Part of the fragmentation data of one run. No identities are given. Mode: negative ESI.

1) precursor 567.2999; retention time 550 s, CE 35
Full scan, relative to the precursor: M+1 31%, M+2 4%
63.0329 25
64.9133 29
96.9600 123
114.1491 28
137.8348 36
149.9686 36
149.9775 46
149.9861 62
149.9943 50
260.9012 28
291.1430 33
361.1583 31
542.6461 33
567.3002 999

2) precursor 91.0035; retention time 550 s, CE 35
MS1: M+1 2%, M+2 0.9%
51.5451 922
55.0412 999
55.5458 895
83.2932 968

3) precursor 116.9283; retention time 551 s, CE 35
73.0292 39
99.9256 999
100.9258 35
116.9283 851

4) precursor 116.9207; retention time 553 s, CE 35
73.0291 35
99.9255 999
100.9257 33

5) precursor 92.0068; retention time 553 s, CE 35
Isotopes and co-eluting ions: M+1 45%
62.2447 969
63.6911 922
81.5668 979
88.9038 999

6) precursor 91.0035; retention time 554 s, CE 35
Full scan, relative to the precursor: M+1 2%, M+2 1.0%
50.3916 699
55.8857 999
66.9522 782
74.9003 903
83.6209 861
86.9346 893

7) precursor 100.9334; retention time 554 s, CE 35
72.9802 114
83.9307 396
100.9334 999

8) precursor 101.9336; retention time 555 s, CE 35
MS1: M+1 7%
51.1814 890
54.8575 806
58.0295 949
59.8806 999

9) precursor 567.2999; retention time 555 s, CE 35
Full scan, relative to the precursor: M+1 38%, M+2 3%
63.0330 38
96.9599 126
135.0448 38
149.9646 33
149.9724 47
149.9810 79
149.9899 64
149.9991 44
150.0077 41
150.0159 33
253.0399 47
334.7454 33
544.2239 40
567.2997 999

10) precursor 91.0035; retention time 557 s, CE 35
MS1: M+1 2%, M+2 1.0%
55.4398 859
57.7334 820
59.9062 836
61.3736 964
63.5137 918
84.4882 999

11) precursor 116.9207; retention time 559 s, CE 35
73.0292 41
99.9255 999
100.9257 50

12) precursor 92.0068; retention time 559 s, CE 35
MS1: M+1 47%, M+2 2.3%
54.0986 762
57.9532 787
60.6894 847
68.6168 999
79.6888 831
85.1958 900
88.2034 772

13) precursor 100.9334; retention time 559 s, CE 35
53.0165 110
56.0418 95
83.9307 323
100.9334 999

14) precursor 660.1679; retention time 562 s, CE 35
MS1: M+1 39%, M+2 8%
511.1588 189
526.1828 75
570.1724 999

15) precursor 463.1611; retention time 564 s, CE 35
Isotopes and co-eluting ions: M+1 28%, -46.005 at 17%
91.0551 75
135.0449 999
194.9884 54

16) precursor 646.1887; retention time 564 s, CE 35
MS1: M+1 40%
51.9957 59
57.9395 51
72.9270 56
78.9587 76
106.0566 51
106.0611 60
217.1332 53
511.1576 216
525.5081 56
526.1823 175
570.1719 999
594.4646 60

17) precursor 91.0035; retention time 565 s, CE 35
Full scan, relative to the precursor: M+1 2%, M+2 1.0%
55.0225 815
58.4208 820
63.3359 919
65.6276 999

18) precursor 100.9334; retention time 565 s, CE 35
83.9307 307
91.8588 80
100.9334 999

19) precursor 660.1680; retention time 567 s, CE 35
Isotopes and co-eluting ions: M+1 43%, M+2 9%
66.0906 34
89.9075 30
273.1770 31
285.2072 60
297.1526 57
360.8138 31
452.7383 38
498.1526 40
511.1586 164
526.1834 57
558.4588 30
570.1725 999
599.8434 30
619.3326 32

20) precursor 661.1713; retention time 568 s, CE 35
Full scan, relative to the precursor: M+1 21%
142.0615 118
174.9560 124
293.1792 182
295.7036 124
311.1693 155
571.1749 999

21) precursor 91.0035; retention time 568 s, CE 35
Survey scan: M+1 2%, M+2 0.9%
50.1828 761
50.1986 810
53.7261 723
57.1844 757
60.1169 749
60.8706 999
61.3782 796
64.8900 696
74.3250 697
74.9171 735
76.7805 740
77.6678 724
83.0424 689
89.3230 798

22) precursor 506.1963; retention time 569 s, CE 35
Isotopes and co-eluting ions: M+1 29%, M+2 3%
100.9334 999
130.9440 545

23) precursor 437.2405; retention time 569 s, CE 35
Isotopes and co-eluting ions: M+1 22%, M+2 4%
61.9881 999

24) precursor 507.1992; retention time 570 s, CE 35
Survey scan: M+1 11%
100.9334 999
101.9335 371
130.9439 517
131.9439 226
279.2328 38
461.3276 43

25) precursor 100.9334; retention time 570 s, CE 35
82.0958 91
83.9307 363
100.9334 999

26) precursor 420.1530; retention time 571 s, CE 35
374.2451 999

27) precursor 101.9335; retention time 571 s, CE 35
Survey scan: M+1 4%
54.8929 613
54.8992 622
65.5010 643
100.3730 999

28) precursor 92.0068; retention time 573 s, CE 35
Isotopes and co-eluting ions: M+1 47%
81.8468 999
89.2784 960
90.3417 952

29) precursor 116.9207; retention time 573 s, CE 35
73.0293 33
99.9255 999
100.9256 45

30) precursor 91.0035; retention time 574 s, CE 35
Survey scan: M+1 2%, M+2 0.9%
51.8380 904
57.9733 941
59.3243 907
61.6162 999
76.7806 947
81.2948 936
81.6633 988

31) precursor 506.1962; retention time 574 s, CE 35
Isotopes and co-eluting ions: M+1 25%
100.9334 999
130.9439 564

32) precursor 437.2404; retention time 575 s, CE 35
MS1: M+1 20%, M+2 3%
61.9881 999

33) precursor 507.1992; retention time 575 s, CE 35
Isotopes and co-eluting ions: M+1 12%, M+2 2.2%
100.9334 999
101.9335 390
130.9439 525
131.9438 189
279.2329 43
461.3275 84

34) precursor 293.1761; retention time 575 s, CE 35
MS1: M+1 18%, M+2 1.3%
71.0136 61
177.0920 41
192.1155 63
205.1233 54
220.1469 455
221.1546 999
236.1054 661
293.1771 75

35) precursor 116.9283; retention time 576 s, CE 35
99.9255 999
100.9257 51
116.9283 883

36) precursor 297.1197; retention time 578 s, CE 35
79.9571 31
183.0119 999
184.0198 204
197.0275 43

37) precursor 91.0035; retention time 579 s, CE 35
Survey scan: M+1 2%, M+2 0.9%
52.9628 999
58.1879 824
59.9866 886
72.8610 873
72.9708 936
77.6462 939

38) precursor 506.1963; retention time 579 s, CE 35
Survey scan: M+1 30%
100.9334 999
130.9439 530

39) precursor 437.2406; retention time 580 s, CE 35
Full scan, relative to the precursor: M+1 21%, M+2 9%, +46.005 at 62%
61.9881 999
78.9588 40
96.9599 35
152.9955 87

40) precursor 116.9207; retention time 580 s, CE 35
99.9256 999
100.9258 50

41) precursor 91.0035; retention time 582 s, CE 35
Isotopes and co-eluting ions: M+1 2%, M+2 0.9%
59.7607 999
74.1509 935

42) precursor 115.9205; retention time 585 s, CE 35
99.9255 999
115.9204 809

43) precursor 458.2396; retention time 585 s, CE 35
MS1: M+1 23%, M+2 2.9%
61.9881 999

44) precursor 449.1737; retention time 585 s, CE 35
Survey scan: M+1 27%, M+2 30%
61.9881 48
62.9638 60
78.9588 225
80.9744 99
96.9599 99
110.9850 62
167.0112 124
279.2327 49
280.2366 72
281.2486 999
311.0803 135
353.1274 83
355.1675 68
385.1782 80

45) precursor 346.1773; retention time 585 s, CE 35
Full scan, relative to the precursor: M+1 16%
50.0642 66
150.9557 58
346.1768 999

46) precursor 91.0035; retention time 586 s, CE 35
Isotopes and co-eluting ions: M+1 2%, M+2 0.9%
50.7375 741
60.7852 835
74.0053 999
82.3394 878

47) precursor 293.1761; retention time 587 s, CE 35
79.9570 39
96.9598 999
220.1467 127
221.1545 259
236.1053 166
261.1495 124
293.1790 695

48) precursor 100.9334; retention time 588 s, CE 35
59.0226 82
83.9306 373
91.0184 75
100.9333 999

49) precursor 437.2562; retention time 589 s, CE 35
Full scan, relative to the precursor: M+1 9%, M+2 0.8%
59.0136 660
60.0169 88
61.0178 68
157.0617 45
205.1597 68
206.1629 84
207.1662 38
233.1909 48
234.1944 58
235.1974 47
277.1809 534
278.1843 999
279.1870 983
437.2559 479

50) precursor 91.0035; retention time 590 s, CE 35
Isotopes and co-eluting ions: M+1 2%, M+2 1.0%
68.0281 710
76.5386 999

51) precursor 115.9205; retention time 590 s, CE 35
99.9255 999
115.9204 876

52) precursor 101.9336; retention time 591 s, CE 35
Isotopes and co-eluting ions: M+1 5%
83.9305 651
99.9257 999
101.9336 796

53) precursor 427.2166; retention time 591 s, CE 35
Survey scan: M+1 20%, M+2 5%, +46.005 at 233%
79.9572 32
80.9649 23
96.9598 363
297.1535 22
373.2305 23
390.2395 134
391.2432 477
427.2155 999

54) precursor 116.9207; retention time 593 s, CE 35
99.9255 999
100.9257 59

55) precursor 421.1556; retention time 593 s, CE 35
79.9570 35
80.9649 67
96.9598 60
148.9565 31
253.2171 89
374.2448 999
374.2726 33
375.2482 877
375.2867 75

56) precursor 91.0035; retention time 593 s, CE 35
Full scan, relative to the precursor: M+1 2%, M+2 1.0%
55.3193 999
56.2977 860
58.3742 847
60.9121 702
64.0174 859
73.3990 787
78.4120 972
84.8380 840

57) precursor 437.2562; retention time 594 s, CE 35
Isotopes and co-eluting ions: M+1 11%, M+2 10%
59.0136 713
61.9881 999
78.9589 356
96.9599 263
96.9693 132
152.9955 837
206.1630 135
269.2487 155
277.1809 460
278.1841 770
279.1866 761
391.2424 221
391.2858 303
437.2558 422

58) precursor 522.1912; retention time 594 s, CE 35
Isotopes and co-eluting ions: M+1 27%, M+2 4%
100.9334 999
130.9439 570
152.9956 105

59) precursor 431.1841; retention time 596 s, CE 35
66.9712 206
69.0074 226
75.8944 237
78.9589 256
79.9572 522
96.9599 999
122.0368 244
135.0314 261
135.0449 863
183.0701 219
203.1427 238
256.0039 239
353.0352 398
385.1323 231

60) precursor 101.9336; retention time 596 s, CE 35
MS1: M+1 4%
83.9308 754
99.1004 655
99.9254 983
101.9336 999

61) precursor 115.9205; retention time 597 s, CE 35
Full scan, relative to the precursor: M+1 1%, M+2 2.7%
83.9307 30
97.9311 36
99.9255 999
115.9205 837

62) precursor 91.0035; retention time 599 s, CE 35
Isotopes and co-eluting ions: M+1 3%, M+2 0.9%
50.0374 642
54.1632 999
70.2475 741
80.1956 813
83.3997 760
84.5511 733

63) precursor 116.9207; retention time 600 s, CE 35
73.0292 38
99.9255 999
100.9257 45

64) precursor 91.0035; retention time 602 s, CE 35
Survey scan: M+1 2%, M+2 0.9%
53.9773 868
56.7202 999
60.6200 869
63.4011 904
81.0600 919

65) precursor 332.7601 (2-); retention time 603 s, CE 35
78.9588 36
80.9166 577
80.9744 299
96.9598 91
173.5373 152
265.1478 145
332.7599 999

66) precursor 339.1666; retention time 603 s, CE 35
165.0042 32
170.0041 35
183.0119 945
184.0198 81
191.0562 55
197.0277 63
207.0514 46
233.1033 999
251.1141 95
293.1608 183
339.1621 36

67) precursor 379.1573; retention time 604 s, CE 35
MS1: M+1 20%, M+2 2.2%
79.9571 48
80.9744 42
84.9385 134
96.9598 175
99.9255 244
100.9333 178
116.9283 593
146.9610 95
174.9558 203
183.0121 140
299.1645 42
311.1686 999
333.2560 67
379.1583 307

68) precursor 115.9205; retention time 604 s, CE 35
83.9307 30
99.9255 999
115.9204 779

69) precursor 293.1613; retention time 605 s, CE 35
79.9570 31
96.9598 999
220.1464 46
221.1546 111
233.1035 83
236.1052 68

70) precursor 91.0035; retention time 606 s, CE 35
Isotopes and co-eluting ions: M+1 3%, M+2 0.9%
52.7430 853
53.5453 697
58.1908 671
67.1991 901
77.2594 752
84.4201 999
85.1550 832

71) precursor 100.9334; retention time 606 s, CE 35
81.8222 61
83.9305 361
84.5713 65
89.5503 56
100.9333 999

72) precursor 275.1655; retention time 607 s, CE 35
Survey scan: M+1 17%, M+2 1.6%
79.9571 656
80.9649 102
88.8602 27
91.1073 32
95.0529 31
119.9884 80
145.9503 29
149.9713 54
149.9802 57
149.9891 67
149.9985 67
150.0067 29
231.1754 639
275.1667 999

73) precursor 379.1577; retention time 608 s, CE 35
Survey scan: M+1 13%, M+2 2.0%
80.9744 39
84.9384 92
96.9597 132
99.9256 156
100.9334 149
116.9282 445
146.9607 83
174.9559 198
183.0118 139
184.0200 36
299.1655 35
311.1685 999
333.2560 82
379.1580 334

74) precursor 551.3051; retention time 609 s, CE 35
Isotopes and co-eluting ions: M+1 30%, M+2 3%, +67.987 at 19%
78.9589 12
79.9571 34
96.9598 99
100.9333 13
112.9853 12
130.9439 11
152.9957 22
255.2329 15
281.2484 15
326.9024 12
339.8842 12
366.2769 11
510.1946 11
551.3047 999

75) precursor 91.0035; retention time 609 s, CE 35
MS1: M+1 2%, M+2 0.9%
51.4405 889
52.0014 799
65.5431 960
66.3318 945
72.8245 999
79.2189 866
81.9044 893
87.5039 830

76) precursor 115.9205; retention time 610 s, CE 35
83.9306 35
99.9255 999
115.9204 843

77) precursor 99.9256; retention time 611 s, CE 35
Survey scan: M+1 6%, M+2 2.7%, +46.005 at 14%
56.1033 169
58.1507 169
58.3804 166
58.5904 138
58.7092 192
62.8922 150
82.0246 194
88.2221 149
99.9255 999

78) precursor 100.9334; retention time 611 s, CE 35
59.9254 60
83.9305 348
89.9067 83
100.9333 999

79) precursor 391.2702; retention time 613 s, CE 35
78.9588 284
79.9571 122
80.9650 38
96.9598 999
149.9641 46
149.9723 55
149.9810 60
149.9897 47
149.9993 33
152.9955 79
255.2329 339

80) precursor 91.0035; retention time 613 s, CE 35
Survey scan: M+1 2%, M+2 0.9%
50.1024 820
58.7005 999
59.8137 872
65.8278 854
68.0459 859
74.4176 854
75.4313 966
83.0257 832

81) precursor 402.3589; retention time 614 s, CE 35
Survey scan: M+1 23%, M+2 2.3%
52.0068 271
78.9587 328
79.9572 931
96.9598 999
98.0005 267
100.9334 354
104.0381 275
108.8848 270
231.1784 258
277.1383 354
360.0588 289

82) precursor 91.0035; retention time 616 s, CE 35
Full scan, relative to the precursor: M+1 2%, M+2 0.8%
55.8300 902
60.4368 982
63.3762 953
66.4629 909
74.7503 999
74.8449 887
75.3413 999

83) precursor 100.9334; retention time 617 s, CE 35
61.9818 65
83.9306 391
98.8652 63
100.9334 999

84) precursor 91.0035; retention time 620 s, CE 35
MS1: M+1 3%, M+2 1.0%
55.8083 844
58.3871 999
58.5265 961

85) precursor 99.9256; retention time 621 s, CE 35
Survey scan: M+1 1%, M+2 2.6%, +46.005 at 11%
50.6913 147
76.4388 182
79.4427 172
80.2591 160
84.7305 170
99.9255 999

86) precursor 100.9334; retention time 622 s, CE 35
59.9757 56
83.9305 375
100.9333 999

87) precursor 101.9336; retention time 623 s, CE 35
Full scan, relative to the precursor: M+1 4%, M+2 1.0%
83.9306 999
99.9254 766
101.9335 620

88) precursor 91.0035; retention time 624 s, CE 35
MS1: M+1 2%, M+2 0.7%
50.0074 906
54.4063 891
63.5440 774
82.7737 749
83.6311 719
84.1586 999

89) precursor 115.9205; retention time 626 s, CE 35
99.9255 999
115.9204 828

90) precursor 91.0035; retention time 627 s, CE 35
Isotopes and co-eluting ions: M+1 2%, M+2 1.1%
50.2337 871
51.0261 959
52.6767 799
57.4650 765
73.7071 776
83.5685 999

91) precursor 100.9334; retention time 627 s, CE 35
50.3089 58
74.4196 52
76.7165 62
81.6108 59
83.9306 441
99.2544 52
100.9334 999

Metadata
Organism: Homo sapiens
Acquired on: Thermo Fusion Tribrid Orbitrap
Run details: treatment: before FMT-AID; material: colon biopsy; clinical group: ulcerative colitis; factor: Pre-FMT; chromatography: Reversed phase; ACQUITY UPLC CSH C18 (100 x 1 mm, 1.7 um); sample source: Biopsy
Study: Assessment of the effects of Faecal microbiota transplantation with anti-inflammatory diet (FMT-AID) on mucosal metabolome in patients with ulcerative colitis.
